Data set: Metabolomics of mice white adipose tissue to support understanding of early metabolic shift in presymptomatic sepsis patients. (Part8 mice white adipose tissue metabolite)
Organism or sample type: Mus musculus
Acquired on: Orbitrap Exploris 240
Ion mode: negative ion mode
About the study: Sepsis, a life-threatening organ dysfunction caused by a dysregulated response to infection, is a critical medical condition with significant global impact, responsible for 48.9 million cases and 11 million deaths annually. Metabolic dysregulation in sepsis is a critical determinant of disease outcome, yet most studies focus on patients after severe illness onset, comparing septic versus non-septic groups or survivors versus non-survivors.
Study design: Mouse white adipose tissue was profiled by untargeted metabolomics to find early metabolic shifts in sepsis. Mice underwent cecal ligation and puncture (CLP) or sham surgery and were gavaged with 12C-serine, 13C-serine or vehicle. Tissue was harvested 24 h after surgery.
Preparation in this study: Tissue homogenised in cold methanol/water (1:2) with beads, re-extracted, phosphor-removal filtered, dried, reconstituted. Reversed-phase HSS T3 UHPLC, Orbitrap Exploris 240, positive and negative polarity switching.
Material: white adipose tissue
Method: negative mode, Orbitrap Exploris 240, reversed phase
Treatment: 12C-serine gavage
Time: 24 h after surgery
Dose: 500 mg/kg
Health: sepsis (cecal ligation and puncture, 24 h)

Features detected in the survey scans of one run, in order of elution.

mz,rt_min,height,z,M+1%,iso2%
402.851,14.29,2.8e4,-,-,-
617.768,14.30,3.6e4,-,-,-
318.891,14.30,3.5e4,-,-,-
530.792,14.30,3.5e4,-,-,-
403.849,14.30,3.2e4,-,-,-
437.814,14.30,3.1e4,-,-,-
178.904,14.30,2.7e4,-,-,-
171.947,14.31,3.5e4,-,-,-
302.874,14.31,3.4e4,-,-,-
535.807,14.31,3.0e4,-,-,-
507.876,14.32,4.3e4,-,-,-
168.836,14.32,3.7e4,-,-,-
463.890,14.33,3.5e4,-,-,-
191.843,14.33,3.1e4,-,-,-
117.000,14.33,3.0e4,-,-,-
556.720,14.35,4.0e4,-,-,-
132.923,14.35,3.8e4,-,-,-
398.887,14.35,3.4e4,-,-,-
147.942,14.36,3.0e4,-,-,-
333.864,14.36,2.8e4,-,-,-
158.893,14.37,3.6e4,-,-,-
181.907,14.37,3.0e4,-,-,-
488.778,14.37,2.7e4,-,-,-
487.170,14.38,7.3e4,-,-,-
575.126,14.38,5.2e4,-,-,-
344.864,14.38,4.1e4,-,-,-
123.911,14.38,3.8e4,-,-,-
327.906,14.38,3.5e4,-,-,-
348.839,14.38,2.7e4,-,-,-
251.915,14.39,4.0e4,-,-,-
538.801,14.39,3.9e4,-,-,-
541.824,14.39,3.8e4,-,-,-
186.934,14.39,3.7e4,-,-,-
452.181,14.39,3.5e4,-,-,-
343.893,14.39,3.1e4,-,-,-
544.818,14.40,4.7e4,-,-,-
372.901,14.40,4.3e4,-,-,-
367.877,14.40,4.3e4,-,-,-
455.138,14.40,4.3e4,-,-,-
419.240,14.40,3.4e4,-,-,-
452.923,14.40,3.4e4,-,-,-
201.911,14.40,2.7e4,-,-,-
470.198,14.41,8.5e4,-,-,-
176.949,14.41,4.1e4,-,-,-
519.778,14.41,4.1e4,-,-,-
330.899,14.41,3.4e4,-,-,-
159.878,14.41,2.9e4,-,-,-
472.812,14.41,2.8e4,-,-,-
102.933,14.42,6.9e4,-,-,-
445.239,14.42,6.9e4,-,-,-
304.915,14.42,6.5e4,-,-,-
501.155,14.42,5.3e4,-,-,-
454.135,14.43,1.5e5,-,-,-
446.103,14.43,8.2e4,-,-,-
633.167,14.43,6.2e4,-,-,-
712.459,14.43,5.5e4,-,-,-
201.867,14.43,5.1e4,-,-,-
195.855,14.43,4.2e4,-,-,-
142.929,14.43,4.1e4,-,-,-
174.926,14.43,4.1e4,-,-,-
502.157,14.43,3.8e4,-,-,-
591.120,14.43,3.7e4,-,-,-
350.858,14.43,3.5e4,-,-,-
527.807,14.43,3.2e4,-,-,-
187.098,14.43,3.2e4,-,-,-
289.895,14.43,2.9e4,-,-,-
450.184,14.44,1.4e5,-,-,-
456.132,14.44,9.9e4,-,-,-
444.106,14.44,7.0e4,-,-,-
503.156,14.44,6.3e4,-,-,-
440.155,14.44,5.7e4,-,-,-
172.830,14.44,4.5e4,-,-,-
171.947,14.44,4.4e4,-,-,-
410.198,14.44,4.3e4,-,-,-
500.156,14.44,4.2e4,-,-,-
538.187,14.44,3.9e4,-,-,-
309.174,14.44,2.9e4,-,-,-
446.832,14.44,2.9e4,-,-,-
102.934,14.46,8.6e4,-,-,-
164.895,14.46,3.9e4,-,-,-
497.157,14.46,3.8e4,-,-,-
756.741,14.46,3.2e4,-,-,-
565.097,14.46,3.0e4,-,-,-
461.216,14.47,4.9e4,-,-,-
542.180,14.47,4.1e4,-,-,-
539.825,14.47,3.0e4,-,-,-
202.929,14.47,2.9e4,-,-,-
473.191,14.48,6.9e4,-,-,-
442.152,14.48,4.3e4,-,-,-
214.880,14.48,3.6e4,-,-,-
669.750,14.48,3.2e4,-,-,-
342.825,14.48,2.8e4,-,-,-
477.779,14.49,4.1e4,-,-,-
325.907,14.49,3.7e4,-,-,-
208.977,14.49,3.0e4,-,-,-
517.779,14.49,3.0e4,-,-,-
223.901,14.50,1.2e5,-,-,-
384.874,14.50,4.3e4,-,-,-
136.872,14.50,4.2e4,-,-,-
236.920,14.50,3.5e4,-,-,-
624.707,14.50,3.3e4,-,-,-
215.862,14.50,2.8e4,-,-,-
186.934,14.51,3.6e4,-,-,-
388.890,14.51,3.4e4,-,-,-
414.851,14.51,3.3e4,-,-,-
678.796,14.51,3.2e4,-,-,-
147.942,14.51,2.7e4,-,-,-
489.826,14.52,4.7e4,-,-,-
192.890,14.52,4.6e4,-,-,-
306.924,14.52,3.7e4,-,-,-
261.881,14.52,3.6e4,-,-,-
407.879,14.52,3.2e4,-,-,-
193.840,14.53,4.4e4,-,-,-
172.894,14.53,3.7e4,-,-,-
157.881,14.53,3.4e4,-,-,-
238.859,14.53,3.2e4,-,-,-
452.923,14.54,3.7e4,-,-,-
679.705,14.54,2.7e4,-,-,-
276.896,14.55,3.9e4,-,-,-
305.910,14.55,3.3e4,-,-,-
306.908,14.55,3.2e4,-,-,-
158.893,14.55,3.1e4,-,-,-
318.891,14.55,3.1e4,-,-,-
123.911,14.55,3.0e4,-,-,-
130.984,14.55,3.0e4,-,-,-
271.874,14.55,2.8e4,-,-,-
304.915,14.56,4.8e4,-,-,-
468.816,14.56,4.0e4,-,-,-
206.855,14.56,3.6e4,-,-,-
152.978,14.56,3.1e4,-,-,-
488.779,14.56,3.0e4,-,-,-
146.942,14.56,3.0e4,-,-,-
417.849,14.58,3.3e4,-,-,-
117.000,14.58,2.9e4,-,-,-
102.934,14.59,9.0e4,-,-,-
189.889,14.59,3.7e4,-,-,-
748.724,14.59,3.4e4,-,-,-
602.765,14.59,3.3e4,-,-,-
223.901,14.60,1.2e5,-,-,-
290.890,14.60,3.4e4,-,-,-
221.842,14.60,3.1e4,-,-,-
193.997,14.60,2.9e4,-,-,-
481.792,14.60,2.8e4,-,-,-
557.871,14.61,3.8e4,-,-,-
397.138,14.61,3.4e4,-,-,-
142.929,14.61,3.3e4,-,-,-
236.879,14.61,3.1e4,-,-,-
611.717,14.61,3.1e4,-,-,-
181.907,14.61,3.1e4,-,-,-
535.806,14.61,2.7e4,-,-,-
147.939,14.62,3.4e4,-,-,-
394.818,14.62,3.4e4,-,-,-
146.884,14.62,3.3e4,-,-,-
398.887,14.62,2.9e4,-,-,-
384.874,14.63,4.7e4,-,-,-
318.798,14.63,3.9e4,-,-,-
553.876,14.63,3.7e4,-,-,-
367.877,14.63,3.7e4,-,-,-
262.858,14.64,3.6e4,-,-,-
173.876,14.64,3.5e4,-,-,-
178.961,14.64,3.4e4,-,-,-
100.953,14.64,3.3e4,-,-,-
147.942,14.64,3.0e4,-,-,-
561.866,14.64,2.7e4,-,-,-
349.867,14.65,4.6e4,-,-,-
327.907,14.65,3.7e4,-,-,-
186.934,14.65,3.5e4,-,-,-
500.784,14.65,2.7e4,-,-,-
328.891,14.66,3.4e4,-,-,-
246.908,14.66,3.2e4,-,-,-
330.899,14.66,3.0e4,-,-,-
260.902,14.67,3.2e4,-,-,-
306.859,14.67,2.8e4,-,-,-
209.919,14.69,4.8e4,-,-,-
355.849,14.69,3.9e4,-,-,-
294.880,14.69,3.7e4,-,-,-
690.751,14.69,3.1e4,-,-,-
588.820,14.69,3.0e4,-,-,-
266.896,14.70,3.4e4,-,-,-
204.897,14.70,3.1e4,-,-,-
297.925,14.71,4.2e4,-,-,-
191.843,14.71,3.9e4,-,-,-
167.923,14.71,2.7e4,-,-,-
192.890,14.72,4.2e4,-,-,-
276.896,14.72,3.7e4,-,-,-
251.938,14.72,3.3e4,-,-,-
651.732,14.72,3.3e4,-,-,-
187.873,14.72,3.2e4,-,-,-
402.851,14.72,2.9e4,-,-,-
306.908,14.72,2.7e4,-,-,-
256.921,14.73,3.5e4,-,-,-
168.836,14.73,3.4e4,-,-,-
173.876,14.73,3.0e4,-,-,-
538.801,14.73,3.0e4,-,-,-
522.776,14.73,2.8e4,-,-,-
186.888,14.74,3.7e4,-,-,-
517.779,14.74,3.3e4,-,-,-
407.879,14.74,3.2e4,-,-,-
324.908,14.74,3.1e4,-,-,-
208.977,14.74,3.1e4,-,-,-
507.876,14.74,3.0e4,-,-,-
744.783,14.74,3.0e4,-,-,-
630.764,14.75,3.0e4,-,-,-
203.074,14.75,2.9e4,-,-,-
178.904,14.76,3.9e4,-,-,-
128.871,14.76,3.1e4,-,-,-
218.952,14.76,3.1e4,-,-,-
142.929,14.77,3.9e4,-,-,-
544.819,14.77,3.8e4,-,-,-
271.874,14.77,3.3e4,-,-,-
131.935,14.77,2.8e4,-,-,-
117.000,14.77,2.8e4,-,-,-
228.897,14.78,3.5e4,-,-,-
147.935,14.78,3.4e4,-,-,-
657.717,14.81,3.8e4,-,-,-
190.923,14.82,3.3e4,-,-,-
860.678,14.82,3.2e4,-,-,-
455.786,14.82,2.7e4,-,-,-
527.808,14.83,3.5e4,-,-,-
327.906,14.83,3.3e4,-,-,-
251.915,14.83,3.1e4,-,-,-
404.954,14.83,3.1e4,-,-,-
570.844,14.83,2.9e4,-,-,-
223.901,14.84,1.3e5,-,-,-
219.950,14.84,9.4e4,-,-,-
388.890,14.84,2.8e4,-,-,-
218.868,14.84,2.7e4,-,-,-
171.947,14.85,3.0e4,-,-,-
539.826,14.85,3.0e4,-,-,-
766.695,14.85,2.9e4,-,-,-
244.884,14.86,3.4e4,-,-,-
451.808,14.86,3.3e4,-,-,-
679.706,14.86,2.8e4,-,-,-
790.695,14.87,3.2e4,-,-,-
219.951,14.88,1.1e5,-,-,-
164.895,14.88,4.1e4,-,-,-
181.907,14.88,3.0e4,-,-,-
112.988,14.89,4.1e4,-,-,-
463.890,14.89,3.2e4,-,-,-
466.796,14.89,3.0e4,-,-,-
306.908,14.90,2.8e4,-,-,-
556.720,14.92,4.6e4,-,-,-
131.944,14.92,3.9e4,-,-,-
259.872,14.92,3.4e4,-,-,-
314.849,14.92,3.4e4,-,-,-
142.929,14.93,4.7e4,-,-,-
114.949,14.93,4.0e4,-,-,-
754.076,14.94,3.8e4,-,-,-
186.114,14.94,3.1e4,-,-,-
